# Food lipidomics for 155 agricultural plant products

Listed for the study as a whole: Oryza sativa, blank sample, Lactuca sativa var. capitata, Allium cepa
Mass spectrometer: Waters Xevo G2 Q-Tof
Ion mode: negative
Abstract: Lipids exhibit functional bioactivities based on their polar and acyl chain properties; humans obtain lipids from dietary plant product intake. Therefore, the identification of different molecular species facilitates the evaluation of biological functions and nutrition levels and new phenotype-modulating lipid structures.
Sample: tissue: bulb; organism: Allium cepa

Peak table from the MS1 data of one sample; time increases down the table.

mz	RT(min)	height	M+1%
142.8794	0.06	2.5e2	-
189.8547	0.06	1.9e2	-
341.0508	0.07	3.6e2	-
160.8418	0.07	4.3e2	-
180.9206	0.07	2.8e2	-
134.9904	0.07	2.3e2	-
182.9239	0.08	2.6e2	-
303.9390	0.08	2.6e2	-
255.8269	0.09	3.5e2	-
137.0084	0.09	3.1e2	-
255.8230	0.10	2.9e2	-
299.0038	0.10	4.1e2	-
160.8446	0.11	5.2e2	-
189.8600	0.11	2.5e2	-
197.8082	0.11	5.5e2	-
100.9340	0.12	4.5e2	-
252.9984	0.12	4.2e2	-
142.8817	0.12	2.6e2	-
322.7197	0.12	4.1e2	-
182.9205	0.12	3.5e2	-
136.8644	0.12	3.2e2	-
295.0445	0.12	2.3e2	-
144.8796	0.13	3.1e2	-
184.9528	0.13	2.9e2	-
256.9614	0.13	2.0e2	-
303.9378	0.13	3.4e2	-
341.0537	0.14	2.7e2	-
195.8135	0.14	4.5e2	-
257.8230	0.14	3.4e2	-
134.0355	0.14	1.8e2	-
320.7133	0.15	4.9e2	-
210.9483	0.15	6.3e2	-
320.7185	0.15	5.8e2	-
162.9853	0.15	1.8e2	-
178.9761	0.16	3.9e2	-
174.9515	0.16	4.5e2	-
164.8381	0.16	2.1e2	-
197.8063	0.16	6.5e2	-
199.8072	0.16	2.3e2	-
255.8210	0.17	3.8e2	-
324.7093	0.17	3.6e2	-
132.8638	0.18	4.9e2	-
160.8427	0.18	3.9e2	-
189.8573	0.19	1.9e2	-
100.9371	0.19	6.0e2	-
132.8708	0.19	5.3e2	-
134.8665	0.20	5.8e2	-
142.8812	0.20	2.5e2	-
125.8735	0.20	2.2e2	-
256.9512	0.21	1.9e2	-
184.9465	0.21	1.8e2	-
180.9238	0.22	5.2e2	-
100.9302	0.24	4.9e2	-
109.0389	0.24	4.7e2	-
137.0083	0.24	3.0e2	-
144.8834	0.31	3.5e2	-
158.9923	0.35	5.0e2	-
173.8520	0.35	2.8e2	-
145.0379	0.39	2.6e2	-
190.9083	0.39	2.6e2	-
349.0448	0.39	2.2e2	-
218.9507	0.40	3.7e2	-
180.9241	0.40	5.7e2	-
144.9310	0.40	5.6e2	-
216.9523	0.40	3.5e2	-
136.9104	0.40	2.6e2	-
104.9836	0.40	2.1e2	-
175.0775	0.41	5.9e2	-
162.9828	0.41	5.7e2	-
116.9651	0.41	3.3e2	-
258.9107	0.41	2.9e2	-
142.9315	0.41	5.1e2	-
385.0669	0.41	5.0e2	-
132.8694	0.41	4.9e2	-
317.0066	0.41	4.7e2	-
143.0043	0.41	4.2e2	-
180.9018	0.41	3.6e2	-
145.9314	0.41	3.1e2	-
109.0417	0.42	6.6e2	-
302.8903	0.42	3.9e2	-
322.9847	0.42	3.2e2	-
188.9028	0.42	3.1e2	-
144.8809	0.43	2.0e2	-
162.0135	0.44	6.2e2	-
186.9083	0.44	2.9e2	-
214.8834	0.44	2.0e2	-
429.0930	0.44	6.1e2	-
141.8699	0.44	2.7e2	-
176.8373	0.44	2.0e2	-
129.0163	0.45	3.3e2	-
318.9562	0.45	3.0e2	-
252.9907	0.45	4.3e2	-
261.8955	0.45	2.5e2	-
319.0034	0.45	2.0e2	-
256.9527	0.47	4.7e2	-
302.8855	0.47	5.8e2	-
134.9907	0.47	4.0e2	-
142.8833	0.47	2.1e2	-
465.1061	0.48	3.4e2	-
129.0225	0.48	2.0e2	-
160.8423	0.48	5.8e2	-
142.9966	0.48	4.7e2	-
100.9332	0.48	4.5e2	-
197.8104	0.49	5.8e2	-
362.9792	0.50	5.6e2	-
429.0949	0.50	3.1e2	-
125.8721	0.50	2.9e2	-
199.8033	0.50	2.3e2	-
257.8221	0.50	4.6e2	-
143.0008	0.50	2.6e2	-
128.0283	0.50	2.9e2	-
252.9979	0.51	3.2e2	-
182.9530	0.52	2.7e2	-
146.9366	0.52	2.3e2	-
180.8396	0.52	4.8e2	-
255.8217	0.52	6.2e2	-
256.9605	0.52	3.8e2	-
256.9550	0.53	3.3e2	-
252.9934	0.54	3.9e2	-
220.8483	0.54	3.3e2	-
392.9822	0.54	2.6e2	-
161.8460	0.54	2.1e2	-
197.8113	0.55	5.0e2	-
261.8915	0.55	4.9e2	-
199.8083	0.55	3.0e2	-
107.0226	0.55	2.0e2	-
223.8400	0.55	2.6e2	-
127.0254	0.55	3.8e2	-
127.8731	0.55	2.3e2	-
228.9630	0.55	2.2e2	-
160.8419	0.56	5.1e2	-
465.0971	0.56	3.3e2	-
144.8830	0.56	3.1e2	-
429.0856	0.56	5.3e2	-
526.0880	0.57	3.7e2	-
162.8383	0.58	6.0e2	-
464.0942	0.58	5.1e2	-
182.9550	0.58	2.6e2	-
252.9990	0.58	3.0e2	-
137.0113	0.58	2.8e2	-
239.0697	0.59	3.2e2	-
223.8402	0.59	2.9e2	-
301.0355	0.59	2.4e2	-
257.8204	0.60	4.7e2	-
477.1097	0.60	3.6e2	-
184.9484	0.60	2.2e2	-
255.8246	0.60	5.7e2	-
158.9741	0.60	4.0e2	-
187.8581	0.60	2.6e2	-
322.7151	0.61	3.7e2	-
189.8596	0.61	2.5e2	-
199.8046	0.62	6.1e2	-
197.8079	0.62	6.0e2	-
263.8898	0.62	5.6e2	-
252.9913	0.63	3.6e2	-
136.8616	0.63	1.8e2	-
199.0266	0.63	1.8e2	-
261.8922	0.64	3.6e2	-
142.8832	0.64	2.4e2	-
137.0082	0.64	1.8e2	-
298.9975	0.64	3.1e2	-
341.0492	0.64	2.4e2	-
464.0974	0.65	6.6e2	-
306.9434	0.65	4.6e2	-
168.9916	0.65	1.9e2	-
223.8392	0.66	2.2e2	-
299.8671	0.66	4.0e2	-
106.0421	0.67	3.5e2	-
141.8671	0.67	1.9e2	-
134.8621	0.67	2.6e2	-
142.8808	0.67	1.9e2	-
187.8617	0.68	3.0e2	-
305.9324	0.68	2.1e2	-
144.8774	0.68	2.2e2	-
341.0503	0.69	4.5e2	-
256.9567	0.69	2.8e2	-
252.9979	0.70	5.2e2	-
257.8199	0.70	3.9e2	-
174.9505	0.70	2.7e2	-
189.8593	0.70	1.8e2	-
134.8647	0.70	2.6e2	-
477.1063	0.70	1.8e2	-
148.0452	0.71	3.6e2	-
125.8734	0.72	1.8e2	-
199.8073	0.72	4.4e2	-
187.8587	0.73	3.7e2	-
144.8822	0.74	2.9e2	-
124.0492	0.74	2.6e2	-
303.9421	0.74	2.9e2	-
293.1730	0.75	4.8e2	-
100.9288	0.75	3.6e2	-
158.9793	0.75	3.1e2	-
464.0926	0.75	4.0e2	-
206.9745	0.75	4.4e2	-
197.8085	0.76	6.2e2	-
109.0390	0.76	6.1e2	-
160.8424	0.76	4.5e2	-
161.0096	0.76	3.5e2	-
158.9755	0.76	3.3e2	-
137.0094	0.77	2.0e2	-
279.8561	0.77	1.8e2	-
305.9321	0.78	3.1e2	-
293.1773	0.78	3.2e2	-
257.8188	0.79	6.3e2	-
295.0478	0.79	2.6e2	-
164.8370	0.79	1.9e2	-
263.8896	0.79	3.2e2	-
187.8615	0.79	2.5e2	-
142.8821	0.79	2.0e2	-
261.8968	0.80	4.8e2	-
199.8049	0.80	2.9e2	-
134.8670	0.80	2.9e2	-
182.9583	0.80	2.5e2	-
102.9478	0.80	2.6e2	-
129.0393	0.80	2.7e2	-
322.7155	0.81	5.0e2	-
158.9711	0.82	5.2e2	-
137.0056	0.82	3.6e2	-
259.8179	0.82	2.9e2	-
255.8228	0.82	4.8e2	-
144.8802	0.83	2.5e2	-
263.8910	0.83	2.6e2	-
132.8682	0.83	3.9e2	-
134.8640	0.83	2.4e2	-
271.0062	0.84	4.0e2	-
299.0016	0.84	3.6e2	-
158.9777	0.84	2.5e2	-
295.0513	0.84	2.1e2	-
109.0427	0.85	5.6e2	-
141.8696	0.85	4.0e2	-
297.8650	0.85	2.0e2	-
106.0424	0.85	1.9e2	-
464.0834	0.85	2.9e2	-
320.7255	0.86	3.9e2	-
107.0242	0.86	1.9e2	-
137.0084	0.86	2.6e2	-
477.1080	0.86	2.1e2	-
134.0388	0.86	1.8e2	-
100.9312	0.87	4.8e2	-
178.9767	0.87	4.8e2	-
161.0138	0.87	4.0e2	-
104.9805	0.88	2.4e2	-
100.9345	0.88	5.7e2	-
187.8597	0.88	2.3e2	-
142.8832	0.88	2.0e2	-
255.8196	0.89	3.4e2	-
253.0031	0.89	2.5e2	-
129.0337	0.89	2.4e2	-
299.0011	0.89	3.5e2	-
257.8203	0.90	3.8e2	-
158.9702	0.90	3.4e2	-
239.0630	0.90	1.9e2	-
263.8902	0.90	4.4e2	-
265.1472	0.90	4.0e2	-
246.8638	0.90	1.8e2	-
162.8412	0.91	4.6e2	-
195.8136	0.91	3.2e2	-
146.9397	0.91	2.2e2	-
161.0088	0.91	1.9e2	-
199.8072	0.92	3.8e2	-
239.0668	0.92	2.0e2	-
132.8679	0.92	3.8e2	-
180.9255	0.93	2.7e2	-
464.0995	0.93	2.7e2	-
299.8708	0.93	2.1e2	-
158.9762	0.93	3.2e2	-
464.0887	0.93	1.8e2	-
341.0518	0.94	3.3e2	-
261.8915	0.94	5.0e2	-
178.9779	0.94	3.4e2	-
669.4542	0.95	2.1e2	-
279.8542	0.95	2.0e2	-
298.9995	0.96	2.4e2	-
144.8772	0.96	2.3e2	-
199.8126	0.96	1.8e2	-
322.7156	0.96	3.8e2	-
161.0118	0.97	2.4e2	-
137.0072	0.98	2.3e2	-
134.8649	0.98	4.4e2	-
303.9412	0.99	3.2e2	-
142.8814	0.99	2.6e2	-
125.8737	0.99	1.8e2	-
160.8426	0.99	6.4e2	-
199.8017	0.99	2.4e2	-
178.9744	0.99	2.4e2	-
263.8876	1.00	4.2e2	-
189.8572	1.00	3.0e2	-
100.9312	1.00	5.9e2	-
669.4555	1.00	3.3e2	-
195.8093	1.00	6.0e2	-
255.8203	1.00	3.7e2	-
463.0896	1.01	6.2e2	-
187.8635	1.01	1.9e2	-
670.4546	1.01	2.0e2	-
129.0332	1.01	1.9e2	-
220.8542	1.02	2.0e2	-
255.8237	1.03	4.7e2	-
303.9390	1.03	2.8e2	-
144.9222	1.03	1.8e2	-
320.7157	1.03	4.0e2	-
669.4555	1.03	3.3e2	-
223.8348	1.04	6.2e2	-
129.0386	1.04	2.5e2	-
322.7208	1.05	4.3e2	-
144.8827	1.05	2.6e2	-
197.8090	1.05	5.5e2	-
187.8562	1.05	4.7e2	-
670.4557	1.05	3.9e2	-
162.8357	1.06	5.3e2	-
128.8982	1.06	3.0e2	-
158.9946	1.06	2.9e2	-
313.9655	1.06	1.8e2	-
132.8658	1.06	4.5e2	-
178.9765	1.07	3.4e2	-
206.9679	1.08	4.1e2	-
252.9960	1.08	3.1e2	-
261.8976	1.08	4.4e2	-
160.8413	1.08	5.0e2	-
189.8541	1.08	4.2e2	-
305.9379	1.09	5.7e2	-
257.8208	1.10	4.7e2	-
220.8500	1.10	2.2e2	-
100.9317	1.10	4.7e2	-
263.8887	1.10	3.6e2	-
669.4603	1.11	4.1e2	-
195.8102	1.12	4.9e2	-
189.8589	1.12	2.3e2	-
295.0410	1.12	2.8e2	-
320.7153	1.13	5.5e2	-
137.0105	1.13	3.3e2	-
322.7173	1.13	3.1e2	-
134.8629	1.13	2.5e2	-
259.8164	1.13	2.2e2	-
199.8047	1.14	6.0e2	-
309.1778	1.14	3.8e2	-
255.8251	1.14	6.3e2	-
141.8647	1.14	4.6e2	-
206.9754	1.14	4.5e2	-
158.9796	1.15	3.2e2	-
142.8843	1.15	2.4e2	-
195.8121	1.16	5.6e2	-
463.0917	1.16	3.5e2	-
257.8249	1.16	3.4e2	-
162.8368	1.16	3.2e2	-
174.9509	1.16	1.9e2	-
220.8506	1.17	3.8e2	-
167.8366	1.17	2.6e2	-
136.0531	1.17	1.9e2	-
295.0475	1.17	1.8e2	-
158.9737	1.18	4.4e2	-
180.9185	1.18	2.1e2	-
210.9507	1.18	4.1e2	-
132.8666	1.18	3.2e2	-
187.8613	1.18	1.9e2	-
124.0536	1.18	1.8e2	-
146.9397	1.19	2.6e2	-
161.0158	1.19	2.5e2	-
261.8946	1.19	5.5e2	-
304.9395	1.20	5.4e2	-
199.8027	1.20	2.4e2	-
123.0559	1.20	1.8e2	-
210.9542	1.20	5.7e2	-
158.9750	1.20	3.5e2	-
144.8810	1.21	4.4e2	-
341.0500	1.21	3.6e2	-
263.8926	1.21	3.2e2	-
178.9786	1.21	2.4e2	-
134.9402	1.21	5.2e2	-
322.7204	1.21	3.4e2	-
182.9541	1.21	3.2e2	-
125.8734	1.21	1.9e2	-
324.7144	1.21	1.8e2	-
259.8149	1.22	4.0e2	-
137.0097	1.22	3.0e2	-
124.0505	1.23	1.9e2	-
158.9722	1.23	3.8e2	-
320.7158	1.23	2.7e2	-
187.8581	1.23	2.9e2	-
160.8452	1.24	3.6e2	-
134.8654	1.24	4.4e2	-
360.2792	1.24	2.2e2	-
180.9012	1.24	1.8e2	-
143.8657	1.24	1.8e2	-
691.4388	1.25	3.0e2	-
187.8653	1.25	2.2e2	-
182.8335	1.26	4.6e2	-
257.8200	1.26	6.4e2	-
303.9390	1.27	4.9e2	-
669.4508	1.27	4.3e2	-
311.1686	1.27	3.5e2	-
206.9764	1.27	3.2e2	-
255.8246	1.27	2.9e2	-
132.8681	1.27	2.6e2	-
195.8135	1.28	3.5e2	-
252.9949	1.28	2.3e2	-
162.8379	1.29	5.1e2	-
199.8040	1.29	3.6e2	-
123.0566	1.29	1.9e2	-
158.9753	1.29	4.1e2	-
160.8406	1.29	2.9e2	-
